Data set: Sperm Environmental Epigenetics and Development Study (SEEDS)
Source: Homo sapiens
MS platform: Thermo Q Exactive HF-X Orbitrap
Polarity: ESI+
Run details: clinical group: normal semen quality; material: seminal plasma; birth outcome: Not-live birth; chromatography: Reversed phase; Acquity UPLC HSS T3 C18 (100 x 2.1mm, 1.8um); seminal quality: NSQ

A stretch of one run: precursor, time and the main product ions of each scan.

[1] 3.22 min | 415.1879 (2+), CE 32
[70.065:9]
[72.081:5]
[84.045:23]
[84.081:53]
[101.071:10]
[102.055:22]
[110.072:12]
[124.040:8]
[129.102:100]
[130.049:5]
[134.045:14]
[141.066:32]
[159.076:35]
[186.123:8]
[187.071:19]
[226.119:26]
[239.150:8]
[240.135:16]
[254.113:6]
[257.160:6]
[262.139:25]
[337.149:20]
[372.186:6]
[373.174:12]
[394.171:6]
[407.243:5]
[412.188:12]
[643.297:11]

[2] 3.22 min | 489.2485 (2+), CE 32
[72.081:100]
[84.044:23]
[84.081:27]
[101.071:18]
[105.066:7]
[106.050:28]
[110.071:7]
[117.103:25]
[129.102:24]
[157.061:6]
[175.070:15]
[181.060:7]
[187.071:7]
[193.082:37]
[211.108:13]
[216.098:14]
[226.119:7]
[228.135:30]
[240.137:8]
[436.724:10]
[454.225:7]
[467.186:9]
[471.251:10]
[471.737:9]
[480.238:11]
[480.733:12]
[558.283:7]
[750.355:17]

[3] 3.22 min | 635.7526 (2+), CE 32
[116.621:20]
[129.103:52]
[130.048:16]
[160.110:18]
[210.233:15]
[217.205:15]
[226.361:18]
[352.030:19]
[418.581:16]
[519.210:28]
[562.224:40]
[562.719:26]
[575.236:21]
[584.238:88]
[584.747:37]
[604.730:27]
[613.746:41]
[614.244:36]
[626.741:50]
[627.241:36]
[635.752:100]

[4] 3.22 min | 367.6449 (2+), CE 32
[77.987:15]
[110.072:41]
[119.175:17]
[144.080:46]
[156.081:37]
[184.075:23]
[188.071:38]
[202.086:47]
[203.090:15]
[205.099:28]
[219.376:16]
[229.098:62]
[230.079:97]
[247.110:100]
[271.108:18]
[277.028:21]
[295.640:17]
[296.084:22]
[314.109:23]
[331.132:18]
[332.117:37]
[350.125:28]
[367.648:38]

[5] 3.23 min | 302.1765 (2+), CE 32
[84.045:19]
[84.081:16]
[86.096:100]
[87.055:5]
[101.071:8]
[129.102:55]
[132.103:15]
[140.071:7]
[184.108:9]
[208.108:7]
[212.103:7]
[228.118:6]
[236.629:6]
[262.148:11]
[270.169:10]
[270.661:15]
[271.156:5]
[284.167:5]
[284.659:5]
[293.171:49]
[293.672:17]
[340.196:5]
[341.182:10]
[437.218:8]
[438.203:6]
[455.225:16]
[456.210:18]
[472.252:7]

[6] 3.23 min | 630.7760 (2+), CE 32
[110.071:100]
[129.103:41]
[166.062:24]
[197.103:11]
[203.694:10]
[234.123:12]
[251.152:26]
[501.902:12]
[580.482:11]
[595.280:14]
[819.412:14]
[819.856:12]

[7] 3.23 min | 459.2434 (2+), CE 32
[70.065:5]
[74.060:11]
[84.044:6]
[86.097:4]
[102.054:4]
[112.087:4]
[115.086:2]
[133.061:3]
[140.070:4]
[203.104:8]
[231.097:4]
[271.163:3]
[279.677:4]
[335.688:6]
[336.186:2]
[336.677:4]
[344.198:8]
[345.682:4]
[393.224:2]
[402.224:12]
[402.726:4]
[414.737:7]
[428.719:4]
[437.225:2]
[450.731:45]
[451.230:15]
[459.244:100]
[653.338:2]

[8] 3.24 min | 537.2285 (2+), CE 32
[84.044:13]
[101.071:16]
[157.097:41]
[163.071:10]
[167.081:9]
[185.092:46]
[216.096:8]
[242.116:13]
[244.090:9]
[260.124:100]
[261.127:9]
[295.142:12]
[313.152:8]
[347.157:18]
[398.667:11]
[407.668:11]
[425.176:7]
[428.177:24]
[433.685:10]
[519.711:11]
[520.210:7]
[528.222:14]
[528.720:12]
[556.235:12]
[727.303:10]
[796.323:11]
[797.314:13]
[814.329:13]

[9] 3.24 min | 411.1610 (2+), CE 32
[70.065:10]
[84.044:4]
[84.081:2]
[110.072:10]
[112.087:3]
[113.071:3]
[116.071:5]
[129.102:4]
[196.059:2]
[209.102:2]
[217.002:2]
[217.049:3]
[251.104:4]
[283.619:2]
[317.637:3]
[320.130:2]
[331.637:3]
[340.640:12]
[341.145:3]
[367.647:4]
[380.656:5]
[386.215:5]
[389.166:100]
[389.668:29]
[402.161:2]
[406.190:2]
[411.167:7]
[755.350:4]

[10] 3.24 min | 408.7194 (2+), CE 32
[70.065:9]
[84.045:16]
[86.097:13]
[102.055:10]
[110.072:6]
[112.087:6]
[115.086:5]
[133.061:7]
[271.164:7]
[276.146:5]
[277.145:3]
[279.681:5]
[286.151:6]
[290.166:3]
[295.157:6]
[335.685:7]
[343.197:3]
[344.200:5]
[351.700:18]
[352.201:5]
[361.676:3]
[364.216:8]
[391.198:6]
[391.696:5]
[399.716:7]
[400.207:58]
[400.708:19]
[408.720:100]

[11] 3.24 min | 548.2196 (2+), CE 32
[84.045:3]
[101.071:6]
[157.097:14]
[185.092:10]
[260.125:6]
[282.106:2]
[295.140:3]
[369.139:3]
[381.150:10]
[428.178:4]
[539.222:6]
[539.713:6]
[540.205:7]
[548.219:100]
[565.238:2]
[650.245:3]
[651.235:4]
[652.225:2]
[668.261:14]
[669.266:3]
[783.290:7]
[784.309:2]
[808.326:3]
[836.304:3]
[911.343:7]
[912.352:3]
[998.377:15]
[999.387:6]

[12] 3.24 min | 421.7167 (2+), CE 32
[70.065:4]
[83.060:3]
[84.081:5]
[93.045:3]
[110.071:100]
[111.075:4]
[112.087:2]
[115.086:3]
[129.102:5]
[130.065:3]
[136.088:2]
[138.066:3]
[159.093:2]
[175.120:4]
[181.108:5]
[253.093:13]
[274.123:3]
[286.187:2]
[357.670:19]
[358.171:6]
[404.267:2]
[412.710:4]
[413.204:4]
[421.717:81]
[462.243:6]
[577.276:6]
[590.339:8]
[705.367:6]

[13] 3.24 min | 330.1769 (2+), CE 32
[64.449:10]
[70.065:20]
[72.080:11]
[76.696:11]
[84.044:100]
[84.081:14]
[86.097:38]
[90.055:18]
[101.071:20]
[102.055:29]
[105.908:10]
[110.071:17]
[130.050:59]
[136.039:16]
[147.076:35]
[154.051:25]
[183.719:11]
[195.079:14]
[201.087:18]
[213.089:18]
[241.087:21]
[315.885:19]
[321.172:80]
[321.671:44]
[383.164:50]
[402.856:13]
[468.249:21]
[496.256:35]

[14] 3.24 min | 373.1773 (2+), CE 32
[60.045:10]
[61.657:6]
[70.065:31]
[72.081:22]
[84.044:8]
[84.081:9]
[88.039:11]
[99.422:7]
[110.072:20]
[116.071:12]
[125.237:7]
[127.087:13]
[129.103:26]
[142.086:10]
[166.098:20]
[187.108:100]
[215.103:14]
[316.161:10]
[373.180:26]
[509.662:8]
[531.248:45]
[601.025:7]

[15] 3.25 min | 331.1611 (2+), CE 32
[55.343:10]
[70.065:32]
[72.081:43]
[84.044:93]
[84.081:16]
[86.097:30]
[89.066:10]
[95.900:9]
[102.055:54]
[105.638:13]
[112.087:20]
[129.103:36]
[130.051:37]
[143.119:38]
[148.061:13]
[183.113:100]
[211.113:15]
[211.171:12]
[248.641:10]
[321.674:17]
[367.212:29]
[369.193:14]
[386.938:12]
[397.181:19]
[398.194:12]
[433.200:13]
[491.251:18]
[496.255:30]

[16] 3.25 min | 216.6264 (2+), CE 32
[52.659:18]
[54.260:17]
[79.057:16]
[84.081:22]
[86.097:18]
[88.649:16]
[116.071:26]
[129.102:37]
[140.986:15]
[142.907:17]
[160.917:15]
[168.065:23]
[170.914:42]
[174.934:30]
[186.969:68]
[199.040:63]
[202.964:100]
[203.013:32]
[244.136:20]

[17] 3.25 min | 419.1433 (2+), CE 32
[70.065:46]
[72.081:99]
[84.044:44]
[110.071:71]
[118.087:50]
[129.103:47]
[133.061:34]
[156.078:33]
[173.057:59]
[174.059:39]
[175.108:27]
[190.082:82]
[191.085:64]
[201.124:69]
[202.126:95]
[229.117:27]
[230.122:43]
[254.124:82]
[282.105:32]
[284.090:41]
[310.082:66]
[337.151:58]
[355.159:72]
[362.174:27]
[388.142:78]
[397.148:100]
[397.654:29]
[401.171:43]

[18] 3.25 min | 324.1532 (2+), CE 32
[70.065:15]
[72.081:25]
[84.044:17]
[88.039:20]
[102.055:16]
[112.087:11]
[127.087:20]
[130.049:11]
[142.086:14]
[148.060:10]
[152.072:6]
[157.109:8]
[169.097:8]
[187.108:100]
[188.111:6]
[215.103:9]
[239.150:5]
[241.131:7]
[259.093:8]
[287.137:5]
[304.163:5]
[306.635:7]
[397.186:5]
[415.189:11]
[416.181:6]
[433.204:70]
[434.210:10]
[532.270:5]

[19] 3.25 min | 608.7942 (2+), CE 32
[84.081:19]
[86.097:8]
[101.070:6]
[102.055:13]
[110.071:9]
[129.102:40]
[130.049:11]
[142.111:12]
[147.077:12]
[170.106:6]
[171.110:4]
[186.126:7]
[187.144:29]
[215.137:4]
[234.108:9]
[240.135:5]
[419.223:5]
[534.708:5]
[537.199:11]
[537.532:4]
[600.280:4]
[608.792:100]
[618.330:4]
[796.302:5]
[796.787:5]
[805.315:21]
[805.814:21]
[806.294:11]

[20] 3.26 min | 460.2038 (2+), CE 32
[72.081:44]
[84.044:73]
[84.081:32]
[101.071:16]
[102.055:81]
[129.102:100]
[130.050:39]
[134.045:15]
[226.118:9]
[227.066:8]
[239.149:20]
[240.133:33]
[241.082:13]
[259.093:40]
[262.140:44]
[284.086:9]
[337.149:16]
[355.161:42]
[372.190:16]
[373.174:36]
[383.154:13]
[390.197:18]
[395.683:11]
[400.179:8]
[451.691:10]
[460.204:47]
[546.280:10]
[661.317:33]

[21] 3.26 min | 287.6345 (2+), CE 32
[84.081:11]
[91.055:4]
[110.071:45]
[110.097:17]
[119.049:9]
[123.044:5]
[136.076:100]
[137.080:7]
[139.123:4]
[147.044:5]
[152.592:51]
[153.093:10]
[161.105:3]
[165.055:24]
[166.590:14]
[167.091:7]
[167.119:10]
[182.081:24]
[195.115:22]
[243.111:3]
[257.126:59]
[257.628:16]
[265.640:14]
[279.122:5]
[287.630:7]
[304.177:13]
[332.170:20]
[333.174:3]

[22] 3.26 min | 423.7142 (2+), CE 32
[72.081:17]
[84.045:29]
[84.081:21]
[86.096:34]
[101.071:15]
[102.056:23]
[110.072:100]
[124.039:12]
[129.103:39]
[130.051:12]
[141.066:35]
[147.077:17]
[156.077:10]
[159.031:14]
[159.076:45]
[187.073:22]
[188.544:9]
[239.152:12]
[240.136:9]
[262.139:10]
[373.178:16]
[395.209:12]
[414.679:10]
[415.196:12]
[423.720:36]
[452.219:11]
[546.302:10]
[661.310:19]

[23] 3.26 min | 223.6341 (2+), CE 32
[56.257:4]
[56.264:3]
[73.047:3]
[84.081:3]
[129.102:10]
[191.002:4]
[207.032:89]
[208.032:18]
[209.012:28]
[210.014:5]
[226.043:100]
[226.123:2]
[227.021:40]
[228.022:7]

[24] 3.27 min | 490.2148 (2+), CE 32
[72.081:39]
[72.819:12]
[84.044:35]
[84.081:50]
[101.070:16]
[102.055:31]
[110.071:42]
[124.040:18]
[129.102:100]
[130.048:15]
[139.185:11]
[141.066:41]
[154.708:12]
[159.076:66]
[160.078:14]
[176.081:15]
[187.071:51]
[187.141:14]
[200.942:13]
[209.092:13]
[239.146:15]
[262.141:13]
[273.230:12]
[451.188:14]
[481.207:19]
[739.321:16]
[885.785:12]

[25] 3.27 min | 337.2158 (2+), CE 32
[72.081:9]
[84.045:7]
[84.081:100]
[85.065:3]
[85.085:3]
[86.096:8]
[101.108:5]
[110.072:7]
[129.102:47]
[130.086:9]
[147.113:9]
[185.166:5]
[186.124:7]
[187.109:4]
[197.166:8]
[201.125:4]
[204.134:24]
[213.163:4]
[218.868:4]
[225.160:3]
[315.166:12]
[328.702:33]
[329.205:7]
[333.177:8]
[337.219:32]
[432.247:13]
[433.249:3]
[545.326:10]

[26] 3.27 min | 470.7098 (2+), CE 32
[70.065:15]
[84.044:40]
[84.081:42]
[86.097:80]
[87.055:14]
[88.039:23]
[101.070:22]
[110.072:76]
[129.102:39]
[130.051:18]
[147.076:30]
[167.093:23]
[178.061:24]
[195.087:60]
[201.125:100]
[205.097:16]
[229.120:14]
[276.154:28]
[289.117:22]
[310.140:27]
[334.141:49]
[376.153:17]
[388.148:29]
[418.164:27]
[435.203:15]
[534.270:14]
[591.293:51]
[591.785:33]

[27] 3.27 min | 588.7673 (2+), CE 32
[84.044:6]
[84.081:8]
[101.071:5]
[105.066:43]
[110.071:36]
[129.102:11]
[136.074:4]
[164.035:5]
[167.093:8]
[181.061:14]
[195.087:9]
[199.071:8]
[200.105:5]
[216.098:45]
[266.162:6]
[276.155:11]
[287.135:9]
[413.211:6]
[470.236:6]
[481.224:6]
[562.241:5]
[579.765:5]
[580.258:5]
[588.769:100]
[633.297:7]
[762.345:5]
[961.440:18]
[962.436:7]

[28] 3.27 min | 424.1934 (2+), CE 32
[60.044:11]
[70.066:15]
[72.081:41]
[84.044:51]
[84.081:40]
[86.097:27]
[101.071:33]
[102.055:50]
[110.071:76]
[122.451:11]
[124.039:20]
[129.102:90]
[130.050:14]
[141.066:78]
[147.076:20]
[157.097:13]
[159.077:100]
[187.071:52]
[216.467:12]
[239.149:14]
[240.134:29]
[262.139:24]
[372.190:19]
[373.173:22]
[415.186:18]
[546.296:12]
[661.314:38]
[662.298:15]

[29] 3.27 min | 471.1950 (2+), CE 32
[70.065:17]
[84.044:42]
[84.081:30]
[86.096:75]
[88.039:26]
[101.071:21]
[110.072:57]
[129.102:32]
[130.049:25]
[136.076:15]
[147.077:44]
[160.075:20]
[187.144:16]
[201.125:100]
[205.097:23]
[229.118:21]
[243.110:15]
[289.117:35]
[310.140:43]
[334.139:65]
[375.167:15]
[376.150:35]
[388.151:61]
[418.159:43]
[462.224:15]
[582.779:15]
[591.289:45]
[591.800:35]

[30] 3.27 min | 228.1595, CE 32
[55.935:9]
[124.075:2]
[165.902:4]
[167.918:2]
[168.926:7]
[183.912:100]
[184.070:2]
[184.916:3]
[185.927:10]
[186.935:4]
[190.862:2]
[193.074:4]
[196.920:6]
[201.923:33]
[203.939:13]
[211.907:3]
[211.989:2]
[213.922:18]
[213.961:3]
[214.924:2]
[219.933:7]

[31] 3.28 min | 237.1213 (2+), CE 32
[59.265:5]
[59.273:6]
[73.047:13]
[91.057:5]
[107.052:8]
[124.076:19]
[132.988:6]
[142.087:5]
[163.595:4]
[174.953:8]
[175.119:6]
[188.970:11]
[192.965:14]
[204.965:16]
[206.982:16]
[207.032:6]
[207.071:21]
[208.960:4]
[218.982:9]
[222.979:26]
[223.064:100]
[225.079:5]
[255.090:4]
[304.163:5]

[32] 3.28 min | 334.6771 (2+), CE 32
[70.065:8]
[72.081:4]
[86.097:7]
[110.072:100]
[112.088:5]
[156.077:13]
[160.076:7]
[175.120:8]
[187.110:5]
[202.086:5]
[205.098:9]
[221.105:6]
[231.050:9]
[249.097:5]
[278.136:22]
[278.639:8]
[289.122:9]
[334.678:47]
[418.204:8]
[531.284:9]
[647.278:5]

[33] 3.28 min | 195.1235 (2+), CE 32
[69.070:8]
[84.045:30]
[84.081:29]
[84.960:2]
[86.096:66]
[87.100:3]
[101.107:2]
[102.054:3]
[105.935:4]
[106.574:6]
[120.571:3]
[125.071:2]
[129.102:100]
[130.106:5]
[132.102:4]
[139.087:2]
[147.113:3]
[149.961:6]
[163.115:14]
[163.615:3]
[186.118:3]
[214.191:2]
[222.125:6]
[240.134:15]
[241.133:2]
[243.171:3]
[257.162:7]
[260.197:6]

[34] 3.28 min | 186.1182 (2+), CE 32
[69.070:7]
[80.945:2]
[84.044:36]
[84.081:32]
[86.096:59]
[87.100:3]
[106.573:6]
[112.112:2]
[120.571:2]
[126.055:30]
[129.102:100]
[130.106:5]
[132.102:2]
[138.055:3]
[139.086:4]
[144.065:5]
[147.113:2]
[163.115:4]
[168.066:2]
[171.994:2]
[172.992:6]
[195.113:3]
[203.938:2]
[222.124:7]
[240.134:10]
[243.172:2]
[257.162:4]
[260.197:2]

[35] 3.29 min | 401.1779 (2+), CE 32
[70.029:11]
[70.065:100]
[87.055:48]
[88.039:32]
[98.024:12]
[110.072:6]
[115.050:4]
[116.071:81]
[167.046:5]
[184.073:14]
[195.040:7]
[195.077:6]
[196.062:9]
[212.067:9]
[212.108:6]
[229.094:7]
[327.121:7]
[344.146:9]
[375.642:9]
[384.152:15]
[384.657:5]
[392.662:8]
[393.169:5]
[401.182:6]
[458.233:9]
[573.261:16]
[669.277:5]
[670.251:5]

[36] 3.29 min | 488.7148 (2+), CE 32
[72.081:28]
[84.044:41]
[84.081:44]
[101.072:17]
[102.055:30]
[110.071:10]
[124.040:17]
[129.102:100]
[130.050:38]
[141.066:42]
[159.077:56]
[169.061:12]
[187.072:69]
[226.119:10]
[239.150:21]
[240.134:32]
[262.141:39]
[316.113:9]
[355.163:16]
[372.185:13]
[373.174:17]
[390.196:11]
[424.193:20]
[480.212:13]
[488.716:55]
[546.287:14]
[661.315:46]
[662.313:11]

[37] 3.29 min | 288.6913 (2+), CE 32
[60.056:15]
[70.065:49]
[72.081:100]
[73.032:6]
[110.071:23]
[112.087:11]
[129.103:9]
[136.076:20]
[142.048:13]
[153.095:6]
[175.119:46]
[181.096:23]
[229.101:32]
[229.151:14]
[248.169:29]
[248.669:20]
[257.176:55]
[257.677:17]
[271.119:11]
[271.177:24]
[280.179:50]
[280.682:13]
[288.693:59]
[350.232:49]
[351.234:11]
[505.300:28]

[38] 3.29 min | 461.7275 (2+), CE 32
[70.066:28]
[72.081:59]
[84.045:33]
[84.081:55]
[101.071:17]
[102.055:20]
[104.056:15]
[110.072:52]
[129.103:89]
[163.071:100]

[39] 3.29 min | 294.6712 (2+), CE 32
[55.054:8]
[72.081:100]
[73.085:3]
[84.044:3]
[84.081:10]
[86.097:3]
[117.103:4]
[129.102:33]
[200.132:3]
[212.129:3]
[222.125:5]
[228.127:6]
[230.139:4]
[236.879:3]
[239.150:13]
[240.134:12]
[246.134:4]
[258.136:4]
[271.668:3]
[276.144:16]
[286.160:3]
[294.672:10]
[355.161:7]
[361.207:7]
[372.188:3]
[471.258:8]
[472.244:10]
[489.265:10]

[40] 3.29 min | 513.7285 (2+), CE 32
[71.069:27]
[84.045:28]
[84.081:71]
[85.084:14]
[101.071:17]
[105.067:23]
[110.072:100]
[111.075:16]
[129.103:91]
[130.106:12]
[155.082:13]
[157.097:24]
[173.092:18]
[185.092:13]
[195.087:20]
[216.098:17]
[218.152:12]
[261.158:17]
[447.209:13]
[482.730:15]
[491.733:71]
[492.235:31]
[506.905:34]
[507.235:35]
[676.815:11]
[711.314:13]
[720.335:63]
[720.829:24]

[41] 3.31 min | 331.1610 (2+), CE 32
[70.065:35]
[72.081:45]
[84.044:97]
[86.097:35]
[88.156:13]
[102.055:92]
[110.072:14]
[112.088:38]
[115.086:18]
[121.067:12]
[129.103:24]
[130.051:27]
[143.119:24]
[148.059:25]
[157.109:20]
[183.112:100]
[211.109:20]
[246.243:15]
[342.893:14]
[367.207:39]
[391.749:13]
[397.188:26]
[415.198:16]
[468.253:18]
[496.256:44]

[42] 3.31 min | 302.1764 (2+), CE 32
[60.045:34]
[72.081:26]
[84.045:56]
[84.081:17]
[86.096:67]
[90.780:16]
[102.056:23]
[126.056:100]
[129.102:23]
[130.051:42]
[132.103:14]
[145.515:15]
[147.078:19]
[284.050:27]
[402.727:16]

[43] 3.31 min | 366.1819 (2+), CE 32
[70.065:72]
[84.044:49]
[84.081:26]
[86.096:46]
[87.056:16]
[90.604:16]
[101.072:17]
[110.072:51]
[126.056:15]
[129.102:30]
[138.055:65]
[142.051:18]
[168.067:32]
[213.004:16]
[314.348:17]
[344.174:100]
[344.675:37]
[357.177:17]

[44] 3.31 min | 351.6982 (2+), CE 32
[70.065:12]
[71.049:3]
[84.044:27]
[86.096:12]
[102.055:14]
[112.087:8]
[115.087:5]
[166.114:8]
[175.119:6]
[195.077:3]
[222.655:11]
[230.635:6]
[241.081:3]
[256.627:3]
[286.151:11]
[286.645:9]
[287.179:11]
[287.678:3]
[288.203:4]
[295.156:46]
[295.657:11]
[313.169:9]
[313.667:3]
[314.195:2]
[342.693:10]
[343.187:10]
[343.686:2]
[351.698:100]

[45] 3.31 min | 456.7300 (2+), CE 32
[70.065:4]
[74.060:13]
[84.044:7]
[86.097:7]
[101.071:3]
[102.055:4]
[110.071:59]
[112.087:4]
[115.086:3]
[140.071:5]
[156.077:63]
[157.080:4]
[168.066:4]
[185.092:3]
[203.103:13]
[231.099:7]
[251.115:3]
[269.119:3]
[341.686:8]
[433.729:3]
[447.727:4]
[448.223:3]
[456.730:100]
[516.238:5]
[644.299:5]
[682.365:4]
[729.386:6]
[757.385:10]

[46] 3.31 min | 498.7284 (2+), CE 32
[74.060:4]
[84.045:17]
[84.081:22]
[86.097:40]
[88.039:10]
[101.071:10]
[102.055:4]
[106.050:9]
[110.071:100]
[111.073:5]
[129.102:37]
[156.077:9]
[167.093:4]
[183.113:5]
[187.145:44]
[195.087:9]
[200.139:18]
[225.099:6]
[352.198:5]
[444.454:8]
[444.707:8]
[444.957:6]
[557.584:6]
[592.271:9]
[592.608:12]
[592.945:5]
[593.268:5]
[769.309:7]

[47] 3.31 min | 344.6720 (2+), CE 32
[70.065:15]
[78.560:4]
[84.044:18]
[86.097:34]
[88.040:12]
[110.072:16]
[112.088:4]
[115.086:5]
[128.389:4]
[129.102:6]
[141.102:8]
[148.835:4]
[154.282:4]
[156.102:7]
[175.120:9]
[183.113:11]
[201.123:100]
[201.163:8]
[202.127:9]
[211.113:4]
[229.119:11]
[287.154:4]
[287.650:11]
[293.083:4]
[314.673:6]
[443.203:6]
[460.227:66]
[461.229:11]

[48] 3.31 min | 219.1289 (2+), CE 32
[52.622:5]
[70.065:65]
[84.044:6]
[84.960:6]
[86.097:100]
[90.055:5]
[94.701:5]
[110.072:66]
[122.834:5]
[138.067:8]
[156.989:7]
[166.062:14]
[178.135:8]
[187.002:10]
[187.108:77]
[188.969:15]
[205.010:40]
[206.978:25]
[224.533:5]
[234.127:11]
[235.119:30]
[251.151:19]
[286.139:5]
[288.144:30]
[306.157:27]
[324.165:26]

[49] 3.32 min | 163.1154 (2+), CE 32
[55.935:19]
[70.942:4]
[71.929:17]
[72.937:17]
[73.945:5]
[84.045:4]
[84.081:8]
[84.960:56]
[86.096:5]
[86.973:3]
[88.952:4]
[89.940:10]
[90.948:13]
[102.969:15]
[105.935:100]
[107.951:6]
[117.055:4]
[117.932:6]
[118.942:7]
[120.979:3]
[123.945:37]
[129.102:13]
[130.964:4]
[135.943:4]
[136.953:4]
[148.975:4]
[149.961:20]
[167.972:7]

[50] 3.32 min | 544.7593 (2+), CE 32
[84.044:23]
[84.081:15]
[101.071:19]
[110.072:69]
[120.081:49]
[129.102:21]
[136.077:23]
[171.113:16]
[177.103:7]
[199.109:15]
[205.097:6]
[213.088:6]
[239.112:8]
[257.124:13]
[302.779:6]
[346.125:12]
[443.178:15]
[444.170:6]
[471.233:8]
[485.234:10]
[518.217:5]
[523.880:6]
[535.758:20]
[536.247:12]
[536.743:6]
[544.755:100]
[628.259:6]
[832.352:5]

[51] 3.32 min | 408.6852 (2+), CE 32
[61.276:6]
[70.029:6]
[70.065:12]
[72.081:7]
[84.044:27]
[84.081:15]
[88.040:6]
[101.072:14]
[110.072:37]
[129.103:7]
[130.050:36]
[136.076:100]
[147.076:79]
[195.086:9]
[209.094:9]
[235.145:13]
[258.131:7]
[276.147:18]
[293.114:5]
[310.139:15]
[341.179:5]
[358.147:6]
[365.677:6]
[378.178:12]
[386.691:50]
[387.189:26]
[435.251:6]
[463.249:7]
